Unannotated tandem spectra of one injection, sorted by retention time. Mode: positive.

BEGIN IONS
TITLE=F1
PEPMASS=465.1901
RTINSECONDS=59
172.006 8
181.017 8
221.076 8
221.997 9
228.116 35
233.071 11
260.060 10
261.053 8
261.111 100
262.118 14
281.082 11
302.062 9
335.126 12
347.123 9
371.023 14
384.125 8
390.118 16
398.036 10
418.995 8
419.131 9
446.188 10
465.190 18
END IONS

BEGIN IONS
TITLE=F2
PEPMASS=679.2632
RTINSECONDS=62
139.020 3
244.935 3
302.025 4
313.027 6
337.106 49
337.172 4
338.111 19
365.050 4
365.136 100
366.133 18
372.955 7
410.907 6
460.987 5
463.489 3
484.523 5
504.047 4
509.075 4
511.544 4
516.074 4
524.351 5
559.083 4
667.970 4
END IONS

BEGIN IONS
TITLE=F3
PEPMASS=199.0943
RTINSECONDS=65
91.052 51
124.108 57
128.943 46
141.082 78
141.954 68
153.957 65
155.963 73
156.965 100
158.963 59
163.086 62
167.018 54
171.039 68
182.086 68
186.969 73
END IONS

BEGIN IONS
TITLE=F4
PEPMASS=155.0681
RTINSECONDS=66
95.049 18
109.039 37
113.960 17
114.038 22
122.031 26
127.071 26
137.020 19
137.093 22
140.948 26
141.038 42
143.032 30
143.921 23
145.018 26
145.064 28
155.071 100
END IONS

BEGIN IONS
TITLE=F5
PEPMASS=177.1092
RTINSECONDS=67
85.018 4
97.061 13
129.030 7
130.999 5
140.972 5
141.088 100
142.092 9
148.036 5
149.014 6
153.953 6
154.943 11
167.019 5
175.044 5
177.109 8
END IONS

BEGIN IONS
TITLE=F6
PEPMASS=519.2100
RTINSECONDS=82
142.066 6
159.090 7
160.986 6
188.069 100
189.071 14
202.110 5
205.097 57
213.083 9
233.073 8
241.055 7
269.034 6
307.078 9
314.016 5
337.102 44
338.115 13
350.082 7
359.042 8
365.071 7
389.977 7
410.006 6
419.046 7
420.998 6
END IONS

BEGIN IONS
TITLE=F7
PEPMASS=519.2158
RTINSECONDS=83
144.079 7
146.060 5
147.040 6
159.090 8
181.082 7
188.067 29
189.071 10
195.098 4
205.096 100
206.109 12
207.097 9
228.154 5
268.961 5
281.026 5
320.022 5
337.106 42
338.093 4
340.960 5
356.954 6
373.079 6
428.200 4
473.091 4
END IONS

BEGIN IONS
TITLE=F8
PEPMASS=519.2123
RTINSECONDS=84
118.053 10
188.011 7
188.069 100
189.072 12
205.097 64
206.070 8
206.099 17
207.070 9
233.069 10
261.129 9
296.864 7
328.956 7
332.025 7
337.109 41
346.008 8
356.978 9
385.011 7
416.041 8
432.122 7
436.393 10
439.061 7
493.983 7
END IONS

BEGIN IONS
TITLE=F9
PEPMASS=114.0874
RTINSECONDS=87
90.940 18
98.027 4
114.087 100
END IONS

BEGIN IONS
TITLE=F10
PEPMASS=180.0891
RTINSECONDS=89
83.081 3
95.082 5
97.961 4
120.082 3
125.055 5
126.096 4
138.089 3
143.103 6
151.073 3
153.069 5
155.035 3
159.962 3
161.000 4
165.111 4
169.044 3
170.075 5
171.084 100
180.090 46
END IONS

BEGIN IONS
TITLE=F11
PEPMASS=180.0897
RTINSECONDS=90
97.100 5
123.075 3
133.005 4
134.062 4
137.023 5
141.018 5
143.104 16
144.061 6
145.050 4
151.070 8
153.081 4
162.076 7
166.989 3
168.056 4
169.060 5
170.829 4
170.988 4
171.084 97
171.209 4
171.913 3
178.054 5
180.088 100
END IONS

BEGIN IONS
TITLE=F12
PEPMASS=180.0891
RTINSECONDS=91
100.029 3
105.024 2
111.965 4
125.093 7
126.101 3
133.026 4
141.015 3
144.063 4
155.032 3
161.054 3
162.074 4
162.199 3
165.094 2
171.083 100
174.993 3
180.089 69
END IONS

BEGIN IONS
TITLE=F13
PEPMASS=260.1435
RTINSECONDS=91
83.082 12
86.090 8
130.043 9
132.101 13
143.101 68
144.115 8
157.016 9
171.083 69
172.085 26
178.027 9
179.079 9
180.090 100
181.093 45
188.976 12
198.113 26
199.060 8
200.984 13
205.022 11
207.070 14
217.077 14
233.044 11
243.032 10
END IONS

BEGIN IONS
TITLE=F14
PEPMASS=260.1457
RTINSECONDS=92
86.088 5
109.017 4
125.091 6
130.043 6
132.101 14
134.128 6
143.103 38
144.109 4
153.050 5
156.097 4
162.078 12
171.083 62
180.089 100
181.047 4
181.090 4
198.112 4
199.059 5
217.084 6
231.087 8
233.048 6
235.085 15
243.025 12
END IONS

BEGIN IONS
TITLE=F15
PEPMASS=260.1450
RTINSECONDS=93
74.948 5
103.052 4
125.092 24
126.096 6
132.096 12
143.103 26
163.968 5
171.084 80
171.812 5
172.086 13
172.952 6
180.089 100
181.087 5
182.088 5
189.076 6
199.062 5
201.996 6
216.011 5
217.014 5
217.072 24
218.087 7
243.031 22
END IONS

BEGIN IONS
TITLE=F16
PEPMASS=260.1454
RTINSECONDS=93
83.046 2
85.060 4
86.091 6
125.092 2
132.096 7
134.973 3
142.939 2
143.104 25
153.070 2
159.982 2
162.084 3
171.084 35
176.982 4
180.088 100
181.088 4
198.110 3
199.061 4
201.992 2
217.074 5
235.083 3
243.014 4
243.091 2
END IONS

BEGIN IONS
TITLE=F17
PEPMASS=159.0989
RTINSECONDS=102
97.060 38
97.961 6
100.079 5
106.988 12
113.093 6
123.078 6
124.995 6
126.040 6
128.947 4
137.985 5
141.088 100
141.187 4
146.955 12
152.995 5
153.051 7
154.938 5
END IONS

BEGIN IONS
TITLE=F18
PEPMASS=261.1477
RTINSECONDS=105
86.091 28
132.098 100
141.085 34
142.046 30
143.102 34
143.909 33
144.083 56
144.106 33
165.090 33
185.988 51
190.876 30
198.110 31
207.041 36
209.012 26
213.967 67
225.147 33
233.970 34
236.976 41
237.950 30
244.115 69
244.159 30
245.120 44
END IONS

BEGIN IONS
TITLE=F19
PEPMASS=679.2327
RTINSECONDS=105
181.078 4
243.088 4
337.105 47
338.101 14
341.200 3
347.114 3
356.006 4
365.057 5
365.136 100
366.138 35
367.101 4
367.133 3
367.186 7
372.919 4
384.907 5
442.990 3
443.057 5
480.026 4
493.093 4
494.870 4
495.002 5
507.083 7
END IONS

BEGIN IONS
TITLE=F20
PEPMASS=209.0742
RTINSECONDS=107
79.045 5
91.045 8
105.030 52
126.040 7
149.057 100
151.082 10
161.038 5
184.959 9
186.962 14
193.058 9
209.076 53
END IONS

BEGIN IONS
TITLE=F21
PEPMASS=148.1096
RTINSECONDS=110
98.015 34
98.973 19
105.029 100
113.957 21
118.036 21
125.031 30
132.000 21
134.037 22
137.053 22
148.110 99
END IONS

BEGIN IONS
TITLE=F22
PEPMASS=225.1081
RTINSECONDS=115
112.046 7
113.057 9
114.093 6
121.020 6
148.055 7
159.975 10
161.061 7
162.058 6
163.079 5
181.026 5
182.981 5
193.007 6
193.052 5
195.064 12
203.057 6
205.056 6
207.076 6
207.109 8
209.122 20
219.022 6
223.093 6
225.109 100
END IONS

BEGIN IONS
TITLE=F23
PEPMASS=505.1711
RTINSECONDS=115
196.134 7
211.180 12
217.089 7
241.083 6
250.050 7
250.081 8
265.138 14
267.122 11
277.169 6
285.059 8
286.069 6
317.023 7
336.108 7
337.104 50
342.058 6
345.041 7
348.115 8
359.067 6
405.809 6
454.059 6
455.507 7
505.168 100
END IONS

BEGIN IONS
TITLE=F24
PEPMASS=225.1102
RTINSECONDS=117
115.038 4
131.966 5
151.108 3
161.105 3
161.992 4
164.089 4
164.105 5
169.083 4
170.082 3
180.097 4
183.107 4
185.009 3
188.931 4
189.050 4
190.965 3
191.043 4
193.078 4
194.043 3
205.031 3
207.033 4
207.094 3
225.110 100
END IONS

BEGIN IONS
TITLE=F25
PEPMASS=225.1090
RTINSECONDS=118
90.943 4
105.029 7
113.091 4
117.017 3
132.975 3
153.055 4
159.060 4
160.055 4
160.987 3
166.055 3
168.034 4
179.044 3
184.041 3
186.959 4
191.098 4
197.079 4
206.094 3
207.102 12
212.984 3
217.080 3
218.044 3
225.110 100
END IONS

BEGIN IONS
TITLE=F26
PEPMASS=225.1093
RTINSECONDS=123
85.062 4
107.084 3
126.054 3
126.072 3
136.932 4
137.072 4
140.112 3
149.059 3
149.140 6
151.102 4
159.968 3
160.989 4
179.093 2
182.972 4
199.066 3
207.061 4
219.016 4
221.049 4
223.093 3
225.110 100
END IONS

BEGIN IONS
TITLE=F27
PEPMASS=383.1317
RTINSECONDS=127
165.065 9
181.084 6
183.094 22
214.078 10
220.073 7
221.077 7
223.096 38
224.099 14
225.103 15
227.084 6
233.011 6
237.046 8
237.102 8
240.049 6
240.079 6
252.986 7
265.139 6
309.014 8
353.115 6
360.114 9
381.263 12
383.131 100
END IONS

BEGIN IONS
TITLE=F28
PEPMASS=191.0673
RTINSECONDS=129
90.941 6
113.957 9
127.070 10
144.099 100
145.099 7
151.070 10
158.040 6
159.042 5
164.935 5
167.972 7
172.093 6
175.070 11
191.066 88
END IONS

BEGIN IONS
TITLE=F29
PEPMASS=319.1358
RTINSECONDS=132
122.093 4
129.966 4
137.051 3
139.073 4
150.057 4
151.061 4
183.068 4
190.047 5
196.069 4
199.143 4
219.020 8
219.915 4
225.073 3
260.065 4
261.132 14
281.073 5
281.178 4
285.172 4
299.069 3
302.159 3
317.117 4
319.137 100
END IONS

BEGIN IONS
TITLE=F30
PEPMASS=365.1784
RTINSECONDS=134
103.055 2
153.060 3
155.078 2
168.082 2
181.083 4
185.039 3
185.079 15
186.048 3
186.083 5
187.131 4
188.974 2
200.117 3
206.113 3
211.063 4
215.020 3
243.086 2
267.060 6
287.096 3
294.090 3
304.111 2
347.166 28
365.178 100
END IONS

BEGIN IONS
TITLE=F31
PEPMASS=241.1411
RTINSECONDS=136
101.049 6
109.060 8
113.964 6
125.089 9
128.942 6
141.088 9
153.079 6
155.081 8
163.075 15
165.088 7
165.132 7
169.014 8
174.974 7
204.072 7
205.123 10
210.044 11
223.128 8
224.161 7
225.066 8
237.034 6
239.126 9
241.139 100
END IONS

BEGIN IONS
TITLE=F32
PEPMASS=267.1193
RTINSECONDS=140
91.034 5
106.033 4
121.034 4
149.984 4
151.039 4
152.058 7
153.088 7
155.055 4
162.059 5
167.076 4
171.102 4
178.119 4
191.035 5
206.075 10
209.083 5
216.078 11
221.084 4
232.116 5
249.080 4
249.111 22
251.126 5
267.121 100
END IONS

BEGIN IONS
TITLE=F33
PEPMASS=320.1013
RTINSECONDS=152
155.032 39
174.967 24
178.022 10
181.052 11
184.124 11
185.056 12
189.085 17
203.071 12
216.973 11
219.104 16
228.063 12
231.061 11
249.109 100
250.112 12
269.013 30
277.182 11
281.010 11
283.133 12
286.136 12
305.150 18
311.093 11
320.102 25
END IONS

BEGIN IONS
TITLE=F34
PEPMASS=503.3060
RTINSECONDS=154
89.055 60
91.072 7
131.066 14
133.083 100
134.089 14
177.112 59
179.076 6
205.086 10
207.100 20
221.135 26
261.111 15
263.107 9
265.137 8
267.158 37
277.100 7
283.176 6
293.134 7
303.110 6
307.116 8
459.284 14
501.198 10
503.311 68
END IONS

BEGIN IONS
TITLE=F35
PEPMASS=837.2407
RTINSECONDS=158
156.008 13
249.112 10
267.122 6
285.021 100
286.023 12
287.017 33
288.023 3
END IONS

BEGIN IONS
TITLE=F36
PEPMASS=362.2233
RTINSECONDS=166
80.047 6
87.041 11
89.056 51
99.039 9
102.065 11
124.081 20
133.082 100
137.058 30
155.099 10
163.074 28
167.066 7
171.072 7
177.109 33
201.077 6
221.134 18
243.199 7
317.256 7
327.154 9
343.174 7
345.130 15
353.131 6
353.198 7
END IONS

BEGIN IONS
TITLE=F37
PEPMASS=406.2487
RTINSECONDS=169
80.049 23
89.055 55
102.063 28
115.069 6
124.078 42
131.064 10
133.084 100
146.092 15
155.098 23
164.104 9
177.109 55
199.123 17
221.138 19
251.125 6
257.044 6
258.078 7
268.099 7
309.188 7
387.143 10
389.191 8
391.174 7
391.208 7
END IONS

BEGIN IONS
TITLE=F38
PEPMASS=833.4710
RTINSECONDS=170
135.069 1
141.090 1
151.036 1
167.107 2
169.085 1
181.048 4
237.151 2
343.101 2
383.224 1
413.497 1
469.277 1
499.198 2
582.772 1
599.230 1
653.061 1
665.405 1
777.589 1
779.452 2
829.518 2
830.510 3
831.237 9
833.469 100
END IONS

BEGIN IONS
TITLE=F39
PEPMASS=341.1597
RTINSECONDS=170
123.039 4
135.073 5
141.052 9
153.054 4
155.032 5
163.070 23
165.088 4
167.064 5
169.047 83
170.055 100
171.060 10
181.051 8
187.108 4
207.067 5
291.119 8
295.155 5
305.137 7
321.167 4
323.152 4
339.107 7
339.179 23
341.160 25
END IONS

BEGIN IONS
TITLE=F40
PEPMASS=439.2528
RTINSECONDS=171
89.055 98
102.064 17
133.082 91
139.049 12
144.076 58
153.054 12
166.090 74
175.100 14
177.111 87
188.099 32
210.114 33
221.137 28
232.125 15
243.148 17
254.137 13
283.171 15
335.185 14
337.229 12
392.190 13
421.207 16
437.211 100
437.253 94
END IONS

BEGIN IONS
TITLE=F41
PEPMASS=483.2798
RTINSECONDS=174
89.056 56
131.052 7
133.083 100
144.075 83
146.094 14
155.093 24
166.088 49
167.086 8
177.109 51
188.103 68
199.124 12
210.115 49
221.137 32
225.145 9
232.131 21
243.157 12
254.147 20
265.166 19
283.154 22
480.225 9
480.270 12
481.240 44
END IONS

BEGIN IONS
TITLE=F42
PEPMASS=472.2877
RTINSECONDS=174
80.046 9
87.038 15
89.055 93
102.065 9
111.064 8
124.077 22
133.082 100
146.092 21
155.097 19
168.106 8
175.090 8
177.110 69
188.104 7
199.125 28
221.138 35
254.146 9
261.110 16
263.122 9
265.148 9
353.221 8
469.246 22
470.277 11
END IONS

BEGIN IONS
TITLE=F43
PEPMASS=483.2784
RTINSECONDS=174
89.055 100
102.065 13
133.083 81
144.075 59
166.087 61
167.097 10
177.109 37
188.103 51
199.126 12
208.102 9
210.117 67
221.136 11
225.107 9
225.146 12
232.131 24
239.122 11
283.150 25
297.163 9
309.196 12
319.147 10
349.202 9
481.259 69
END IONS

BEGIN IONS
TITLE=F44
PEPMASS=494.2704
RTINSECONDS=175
89.054 44
102.064 18
124.078 7
131.069 5
133.083 65
146.091 9
151.035 13
155.096 21
168.103 4
169.049 8
177.111 40
185.080 6
199.124 10
221.138 10
243.149 6
265.142 5
283.150 12
313.096 6
491.261 17
491.792 4
492.261 4
494.271 100
END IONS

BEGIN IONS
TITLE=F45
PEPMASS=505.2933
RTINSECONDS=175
89.054 85
131.044 12
133.083 100
144.075 68
163.073 24
166.089 75
177.108 40
181.043 12
188.102 68
193.158 11
199.124 13
210.114 36
211.166 41
221.137 12
232.131 39
233.076 14
254.144 20
265.154 12
276.156 15
293.135 11
295.186 13
505.291 14
END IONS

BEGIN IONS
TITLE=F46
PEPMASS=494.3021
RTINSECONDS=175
87.037 10
89.055 39
102.064 14
117.087 7
124.078 18
133.083 100
146.090 25
155.099 38
166.087 9
168.100 8
177.110 63
178.123 14
221.137 27
233.075 29
234.085 10
243.149 19
283.026 8
283.151 44
284.154 12
301.094 7
491.221 9
491.765 15
END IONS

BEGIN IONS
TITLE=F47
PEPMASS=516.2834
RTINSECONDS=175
89.056 6
133.097 3
135.114 7
139.104 3
145.048 4
175.144 6
176.150 4
177.115 4
191.141 7
193.155 13
211.168 49
212.173 3
230.070 3
233.079 8
307.157 8
309.168 4
505.297 3
505.799 3
513.272 9
513.786 6
514.275 4
516.282 100
END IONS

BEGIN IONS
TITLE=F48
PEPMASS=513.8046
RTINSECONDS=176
89.056 28
124.078 11
133.084 59
135.114 23
145.047 13
191.140 26
193.157 44
210.114 12
211.168 100
221.138 21
233.076 41
283.025 18
300.992 19
303.123 12
305.097 12
305.135 25
307.146 9
407.125 13
505.295 15
511.237 12
511.271 9
512.253 16
END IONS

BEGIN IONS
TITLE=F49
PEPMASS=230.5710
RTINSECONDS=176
95.045 3
105.029 100
106.032 5
145.014 4
149.058 22
150.061 15
160.988 9
163.000 2
163.026 15
178.999 18
181.035 9
197.010 30
207.053 18
212.096 3
215.022 42
216.019 3
225.063 14
END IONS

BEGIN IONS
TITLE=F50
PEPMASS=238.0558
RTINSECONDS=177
105.029 100
106.032 6
109.062 3
119.086 3
126.980 3
133.076 4
133.097 5
149.057 53
151.062 4
161.091 3
163.075 4
175.072 3
179.001 4
180.972 2
182.974 6
195.117 3
211.100 3
212.982 23
220.997 4
226.981 3
229.098 3
231.000 2
END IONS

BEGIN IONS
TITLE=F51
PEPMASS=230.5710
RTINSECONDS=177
105.030 100
106.032 11
107.084 2
145.015 6
149.058 23
150.061 6
160.989 7
163.025 16
178.999 20
180.003 3
181.037 11
189.109 2
197.010 31
207.053 21
215.022 41
216.024 4
225.061 12
END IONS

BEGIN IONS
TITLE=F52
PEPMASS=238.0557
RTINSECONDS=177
82.033 5
95.050 5
105.029 100
106.035 5
133.095 10
149.058 22
150.063 11
161.094 4
163.071 12
178.105 5
179.001 4
179.104 5
182.973 21
186.048 5
195.017 6
200.981 7
203.105 4
212.986 14
219.001 4
220.097 4
221.115 6
230.992 9
END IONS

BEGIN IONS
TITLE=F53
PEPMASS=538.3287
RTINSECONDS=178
89.056 100
102.063 11
131.062 9
133.083 70
137.059 10
146.092 9
155.099 35
177.110 63
199.125 14
211.094 9
221.136 34
230.083 12
233.075 16
239.148 8
251.164 9
265.179 10
325.162 9
325.197 21
327.091 11
477.246 9
535.285 30
536.295 14
END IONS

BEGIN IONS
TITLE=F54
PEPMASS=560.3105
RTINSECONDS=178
87.040 4
89.057 14
124.077 6
133.082 25
146.093 4
155.096 13
177.111 26
188.098 5
199.124 3
221.137 12
243.152 3
347.138 4
349.155 7
351.144 3
351.178 12
351.211 5
353.190 3
549.819 5
557.296 11
557.800 9
558.319 4
560.310 100
END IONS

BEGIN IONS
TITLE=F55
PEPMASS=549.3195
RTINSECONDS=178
89.056 9
127.073 2
132.072 2
133.081 9
133.101 3
144.076 4
166.087 8
177.109 5
181.049 3
188.102 7
232.128 4
233.077 12
234.082 3
254.139 2
276.158 3
336.188 2
337.105 100
337.161 5
337.196 4
338.108 22
339.178 4
547.272 2
END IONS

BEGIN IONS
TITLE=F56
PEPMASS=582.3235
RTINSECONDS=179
89.055 4
133.083 3
144.074 1
177.108 3
188.103 1
210.113 2
221.139 1
232.125 1
267.157 2
298.173 1
335.189 1
337.106 1
351.178 1
571.330 3
571.841 2
572.340 1
579.230 1
579.315 10
579.819 7
580.266 1
580.351 4
582.321 100
END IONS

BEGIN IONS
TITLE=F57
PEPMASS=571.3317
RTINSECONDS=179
89.053 79
133.083 100
143.066 13
144.075 52
166.086 44
177.111 52
181.050 23
184.072 47
188.102 72
199.121 13
210.115 40
221.140 31
232.126 30
254.145 31
276.156 33
285.074 13
337.107 19
340.114 14
353.208 13
365.138 81
568.309 27
569.297 37
END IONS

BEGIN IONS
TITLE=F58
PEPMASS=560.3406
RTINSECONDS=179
89.055 65
102.063 24
124.076 22
133.083 100
134.085 12
146.090 12
155.097 40
175.097 10
177.110 76
199.123 31
221.133 16
243.150 21
265.166 11
269.182 11
309.190 12
337.102 25
349.160 27
350.195 11
351.178 45
351.208 28
557.297 11
558.289 12
END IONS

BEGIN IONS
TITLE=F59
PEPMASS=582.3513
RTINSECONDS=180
89.055 71
102.063 9
124.077 15
133.083 100
146.095 10
155.099 33
164.099 8
175.090 8
177.110 69
178.110 7
199.124 36
221.137 38
243.151 12
265.164 9
267.158 10
337.104 11
351.213 7
579.264 12
579.321 17
579.856 12
580.279 7
580.345 11
END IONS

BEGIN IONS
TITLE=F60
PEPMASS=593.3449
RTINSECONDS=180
89.055 95
133.083 100
144.074 37
166.090 44
177.112 63
188.102 84
210.115 54
221.138 23
232.127 34
263.144 25
279.119 26
337.107 21
351.171 19
365.134 19
365.189 22
381.183 17
389.148 16
590.312 31
590.807 20
591.270 15
591.313 41
593.337 44
END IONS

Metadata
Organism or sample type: Homo sapiens
Instrument: maXis
Clinical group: healthy
Material: skin
Title: DrugMetabolism
